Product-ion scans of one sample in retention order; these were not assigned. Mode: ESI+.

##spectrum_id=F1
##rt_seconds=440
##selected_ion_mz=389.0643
Mz 116.9691; height 3164 | Mz 134.9787; height 436 | Mz 195.0365; height 9999 | Mz 371.0557; height 1604 | Mz 389.0645; height 433
//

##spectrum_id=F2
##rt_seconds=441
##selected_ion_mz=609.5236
Mz 159.0783; height 2632 | Mz 163.1487; height 2369 | Mz 177.1639; height 1234 | Mz 201.1646; height 1315 | Mz 239.2422; height 2869 | Mz 261.2186; height 2249 | Mz 273.2054; height 2300 | Mz 279.1091; height 3099
Mz 282.1219; height 5841 | Mz 313.2708; height 1641 | Mz 313.2775; height 4924 | Mz 314.2784; height 7398 | Mz 335.2614; height 1698 | Mz 338.1873; height 3838 | Mz 370.3622; height 1339 | Mz 415.2062; height 5667
Mz 496.1990; height 2065 | Mz 574.4935; height 9999
//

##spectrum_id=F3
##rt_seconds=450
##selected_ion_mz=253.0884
Mz 59.0641; height 3825 | Mz 116.9687; height 7690 | Mz 134.9785; height 755 | Mz 195.0358; height 9999 | Mz 253.0873; height 844
//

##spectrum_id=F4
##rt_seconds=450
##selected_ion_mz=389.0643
Mz 116.9686; height 3237 | Mz 134.9787; height 488 | Mz 195.0360; height 9999 | Mz 371.0520; height 1842 | Mz 389.0637; height 535
//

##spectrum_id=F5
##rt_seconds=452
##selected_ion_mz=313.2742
Mz 57.0741; height 931 | Mz 59.0667; height 62 | Mz 71.0888; height 68 | Mz 81.0750; height 547 | Mz 91.0570; height 1285 | Mz 95.0871; height 237 | Mz 109.1032; height 169 | Mz 119.0914; height 265
Mz 149.0226; height 1164 | Mz 149.0307; height 692 | Mz 205.0875; height 116 | Mz 212.1244; height 354 | Mz 313.2752; height 9999
//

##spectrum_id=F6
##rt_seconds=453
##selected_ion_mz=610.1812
Mz 147.0633; height 264 | Mz 221.0838; height 986 | Mz 266.9993; height 1094 | Mz 281.0548; height 1225 | Mz 326.9685; height 385 | Mz 355.0692; height 5024 | Mz 371.1006; height 256 | Mz 400.9806; height 721
Mz 415.0319; height 430 | Mz 489.0518; height 248 | Mz 575.5012; height 252 | Mz 577.1232; height 235 | Mz 610.1812; height 9999
//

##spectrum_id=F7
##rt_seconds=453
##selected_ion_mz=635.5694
Mz 203.1783; height 622 | Mz 204.1817; height 605 | Mz 270.2295; height 444 | Mz 287.2377; height 959 | Mz 288.2400; height 1900 | Mz 313.2743; height 9899 | Mz 314.2771; height 9999 | Mz 361.2747; height 2048
Mz 362.2748; height 1399 | Mz 600.5042; height 3744 | Mz 618.5139; height 5912
//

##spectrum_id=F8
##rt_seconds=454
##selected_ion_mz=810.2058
Mz 616.1738; height 9999 | Mz 810.2042; height 9433
//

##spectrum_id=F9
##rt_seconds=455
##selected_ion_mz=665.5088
Mz 383.1409; height 180 | Mz 384.1434; height 142 | Mz 385.1447; height 103 | Mz 439.2010; height 405 | Mz 440.2040; height 394 | Mz 441.2083; height 344 | Mz 495.2611; height 782 | Mz 496.2675; height 1099
Mz 497.2703; height 1754 | Mz 551.3240; height 319 | Mz 552.3306; height 940 | Mz 553.3334; height 1852 | Mz 608.3907; height 521 | Mz 609.3953; height 2510 | Mz 665.5031; height 9999
//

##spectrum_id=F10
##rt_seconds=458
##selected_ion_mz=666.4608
Mz 384.1435; height 646 | Mz 440.2036; height 296 | Mz 441.2089; height 395 | Mz 442.2006; height 297 | Mz 495.2673; height 734 | Mz 496.2589; height 1258 | Mz 497.2696; height 1964 | Mz 498.2735; height 3025
Mz 552.3286; height 664 | Mz 553.3358; height 1827 | Mz 554.3199; height 1583 | Mz 554.3430; height 1354 | Mz 609.3707; height 232 | Mz 609.3940; height 1859 | Mz 610.3941; height 2883 | Mz 610.4277; height 1014
Mz 648.6382; height 1875 | Mz 666.4617; height 9999
//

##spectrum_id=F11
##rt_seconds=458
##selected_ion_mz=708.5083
Mz 495.2684; height 3715 | Mz 551.3278; height 3237 | Mz 607.3903; height 5659 | Mz 663.4504; height 7592 | Mz 708.5151; height 9999
//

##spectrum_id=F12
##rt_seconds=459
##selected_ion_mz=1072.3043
Mz 221.0855; height 118 | Mz 223.0640; height 104 | Mz 266.9992; height 193 | Mz 281.0512; height 567 | Mz 297.0825; height 145 | Mz 341.0179; height 587 | Mz 355.0701; height 2037 | Mz 371.1011; height 2138
Mz 415.0359; height 124 | Mz 429.0879; height 1437 | Mz 445.1188; height 1516 | Mz 503.1046; height 745 | Mz 519.1359; height 323 | Mz 577.1255; height 209 | Mz 815.2098; height 97 | Mz 1021.2521; height 106
Mz 1037.2653; height 1420 | Mz 1072.3043; height 9999
//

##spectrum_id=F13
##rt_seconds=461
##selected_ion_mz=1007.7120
Mz 184.0738; height 1412 | Mz 813.6805; height 9999 | Mz 1007.7097; height 2517
//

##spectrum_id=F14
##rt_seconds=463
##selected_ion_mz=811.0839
Mz 184.0740; height 4637 | Mz 616.1810; height 1320 | Mz 617.1786; height 5021 | Mz 626.5869; height 1844 | Mz 627.5852; height 7203 | Mz 627.6218; height 871 | Mz 750.5722; height 1500 | Mz 751.5772; height 9999
Mz 808.0976; height 449
//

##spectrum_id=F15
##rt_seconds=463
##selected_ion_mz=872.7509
Mz 86.0996; height 241 | Mz 184.0754; height 1008 | Mz 573.4877; height 446 | Mz 575.5022; height 1953 | Mz 599.5027; height 1070 | Mz 601.5161; height 568 | Mz 689.5840; height 182 | Mz 801.6714; height 418
Mz 812.6080; height 452 | Mz 813.5730; height 1639 | Mz 814.6417; height 189 | Mz 814.6866; height 3842 | Mz 855.7371; height 533 | Mz 872.7610; height 9999
//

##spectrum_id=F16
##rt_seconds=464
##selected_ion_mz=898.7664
Mz 86.0985; height 212 | Mz 198.0897; height 114 | Mz 577.5085; height 96 | Mz 599.5004; height 1256 | Mz 600.5104; height 130 | Mz 601.5192; height 1816 | Mz 603.5402; height 98 | Mz 754.5443; height 77
Mz 813.6065; height 224 | Mz 827.6967; height 268 | Mz 838.6322; height 77 | Mz 840.6320; height 85 | Mz 840.6441; height 193 | Mz 881.7590; height 723 | Mz 881.7963; height 115 | Mz 895.9296; height 84
Mz 898.7755; height 9999
//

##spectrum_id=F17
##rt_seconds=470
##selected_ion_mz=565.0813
Mz 195.0357; height 2477 | Mz 310.9957; height 531 | Mz 329.0078; height 1409 | Mz 371.0536; height 9999 | Mz 565.0791; height 770
//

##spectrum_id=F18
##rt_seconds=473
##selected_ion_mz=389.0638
Mz 116.9689; height 3332 | Mz 134.9789; height 470 | Mz 195.0363; height 9999 | Mz 371.0532; height 1636 | Mz 389.0626; height 553
//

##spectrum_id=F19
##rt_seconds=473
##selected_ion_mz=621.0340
Mz 232.9841; height 1100 | Mz 313.2754; height 1030 | Mz 324.9080; height 4084 | Mz 427.0119; height 8764 | Mz 427.0397; height 387 | Mz 445.0145; height 921 | Mz 603.0283; height 5463 | Mz 621.0411; height 9999
//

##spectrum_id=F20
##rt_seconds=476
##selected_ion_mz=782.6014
Mz 184.0732; height 2711 | Mz 641.5834; height 9999 | Mz 723.4892; height 435
//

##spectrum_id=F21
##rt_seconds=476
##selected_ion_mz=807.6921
Mz 184.0736; height 417 | Mz 387.2852; height 216 | Mz 388.2900; height 251 | Mz 420.3220; height 227 | Mz 421.3252; height 147 | Mz 594.6082; height 97 | Mz 618.5981; height 93 | Mz 624.6201; height 680
Mz 666.5844; height 208 | Mz 748.6165; height 1991 | Mz 805.0449; height 89 | Mz 807.6883; height 9999
//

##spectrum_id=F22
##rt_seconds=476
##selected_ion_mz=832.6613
Mz 184.0737; height 507 | Mz 489.2314; height 92 | Mz 535.4089; height 96 | Mz 559.3945; height 156 | Mz 603.5296; height 102 | Mz 627.5312; height 148 | Mz 649.5099; height 1595 | Mz 652.5954; height 89
Mz 691.5953; height 164 | Mz 773.5092; height 1730 | Mz 807.6685; height 79 | Mz 815.6832; height 79 | Mz 829.9330; height 120 | Mz 830.0833; height 140 | Mz 832.6569; height 9999
//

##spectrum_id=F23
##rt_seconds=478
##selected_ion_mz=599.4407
Mz 69.0759; height 250 | Mz 231.0970; height 1623 | Mz 239.2293; height 232 | Mz 313.2696; height 532 | Mz 313.2820; height 266 | Mz 339.2946; height 277 | Mz 599.4420; height 9999
//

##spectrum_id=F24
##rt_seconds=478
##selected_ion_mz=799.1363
Mz 217.0180; height 6572 | Mz 393.0403; height 467 | Mz 411.0460; height 9999 | Mz 587.0557; height 1046 | Mz 605.0568; height 648 | Mz 605.0804; height 2925 | Mz 781.0728; height 659
//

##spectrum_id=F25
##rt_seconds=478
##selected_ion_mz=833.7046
Mz 146.9820; height 463 | Mz 184.0734; height 9999 | Mz 239.0001; height 1213 | Mz 640.5970; height 6300 | Mz 650.5188; height 2622 | Mz 650.6356; height 685 | Mz 764.5875; height 6094 | Mz 774.5126; height 3295
Mz 774.6217; height 862 | Mz 823.6646; height 2960 | Mz 830.9968; height 774
//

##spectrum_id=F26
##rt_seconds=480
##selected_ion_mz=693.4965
Mz 295.1912; height 1081 | Mz 321.2096; height 3562 | Mz 355.2473; height 289 | Mz 369.2316; height 295 | Mz 377.2418; height 775 | Mz 573.4584; height 441 | Mz 633.4713; height 5359 | Mz 693.4949; height 9999
//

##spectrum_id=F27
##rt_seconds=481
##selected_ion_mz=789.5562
Mz 116.9669; height 564 | Mz 184.0740; height 9007 | Mz 185.0754; height 1725 | Mz 186.0818; height 489 | Mz 195.0357; height 9999 | Mz 468.3773; height 930 | Mz 516.3891; height 488 | Mz 604.5319; height 528
Mz 772.5798; height 796 | Mz 772.6111; height 1393 | Mz 787.1589; height 402 | Mz 789.5468; height 1207
//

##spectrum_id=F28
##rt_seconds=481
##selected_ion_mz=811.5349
Mz 184.0735; height 8357 | Mz 185.0770; height 1178 | Mz 217.0183; height 4809 | Mz 262.2502; height 573 | Mz 617.1804; height 2267 | Mz 617.5089; height 9999 | Mz 630.6150; height 522 | Mz 631.6246; height 1321
Mz 793.6725; height 3364 | Mz 809.0214; height 488 | Mz 811.5353; height 4105
//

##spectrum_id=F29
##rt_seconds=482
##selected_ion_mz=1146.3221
Mz 221.0843; height 164 | Mz 266.9983; height 191 | Mz 281.0511; height 640 | Mz 297.0822; height 148 | Mz 341.0178; height 577 | Mz 355.0699; height 2212 | Mz 371.1010; height 2400 | Mz 415.0353; height 126
Mz 429.0877; height 1992 | Mz 445.1192; height 1824 | Mz 503.1052; height 781 | Mz 519.1371; height 399 | Mz 577.1243; height 203 | Mz 651.1420; height 130 | Mz 1095.2520; height 195 | Mz 1111.2850; height 2201
Mz 1142.6886; height 158 | Mz 1146.3210; height 9999
//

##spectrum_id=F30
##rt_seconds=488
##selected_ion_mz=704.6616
Mz 59.0640; height 1843 | Mz 184.0706; height 917 | Mz 335.2249; height 413 | Mz 336.2278; height 1550 | Mz 369.3535; height 433 | Mz 370.3546; height 1084 | Mz 407.3155; height 682 | Mz 599.5294; height 1064
Mz 704.6688; height 9999
//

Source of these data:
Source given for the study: Homo sapiens/Rattus norvegicus
Sample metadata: method: QTOF positive mode
Study: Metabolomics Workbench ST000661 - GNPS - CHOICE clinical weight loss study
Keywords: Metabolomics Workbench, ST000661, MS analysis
